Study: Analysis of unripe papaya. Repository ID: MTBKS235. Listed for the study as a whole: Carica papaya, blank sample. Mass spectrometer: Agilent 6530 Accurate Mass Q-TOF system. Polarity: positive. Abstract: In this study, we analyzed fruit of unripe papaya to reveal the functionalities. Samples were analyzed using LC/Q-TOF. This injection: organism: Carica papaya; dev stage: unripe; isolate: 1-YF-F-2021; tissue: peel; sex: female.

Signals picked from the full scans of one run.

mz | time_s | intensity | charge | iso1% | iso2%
186.955 | 909 | 1.2e3 | - | - | -
200.000 | 909 | 1.2e3 | - | - | -
99.927 | 910 | 1.6e3 | - | - | -
131.929 | 911 | 1.5e3 | - | - | -
182.976 | 913 | 1.6e3 | - | - | -
182.981 | 914 | 2.1e3 | - | - | -
142.963 | 914 | 1.4e3 | - | - | -
135.101 | 916 | 2.3e3 | - | - | -
142.962 | 917 | 1.3e3 | - | - | -
124.963 | 918 | 1.3e3 | - | - | -
147.042 | 918 | 1.5e3 | - | - | -
959.968 | 919 | 1.4e3 | - | - | -
186.956 | 919 | 1.6e3 | - | - | -
412.280 | 922 | 2.7e3 | - | - | -
99.926 | 922 | 1.5e3 | - | - | -
88.933 | 924 | 1.4e3 | - | - | -
401.123 | 927 | 1.6e3 | - | - | -
152.071 | 928 | 2.9e3 | - | - | -
182.978 | 928 | 1.5e3 | - | - | -
154.967 | 928 | 1.2e3 | - | - | -
131.932 | 929 | 1.2e3 | - | - | -
112.956 | 931 | 1.4e3 | - | - | -
113.963 | 931 | 2.0e3 | - | - | -
109.944 | 931 | 1.4e3 | - | - | -
666.294 | 931 | 2.0e3 | - | - | -
182.980 | 932 | 1.5e3 | - | - | -
142.963 | 934 | 1.5e3 | - | - | -
116.976 | 935 | 1.6e3 | - | - | -
186.959 | 937 | 1.6e3 | - | - | -
959.965 | 937 | 1.2e3 | - | - | -
126.965 | 938 | 1.3e3 | - | - | -
182.978 | 940 | 1.8e3 | - | - | -
186.960 | 941 | 1.3e3 | - | - | -
177.053 | 941 | 1.5e3 | - | - | -
131.929 | 943 | 1.3e3 | - | - | -
99.926 | 946 | 1.5e3 | - | - | -
186.957 | 946 | 1.4e3 | - | - | -
186.962 | 947 | 1.2e3 | - | - | -
98.969 | 947 | 1.2e3 | - | - | -
122.053 | 947 | 2.7e3 | - | - | -
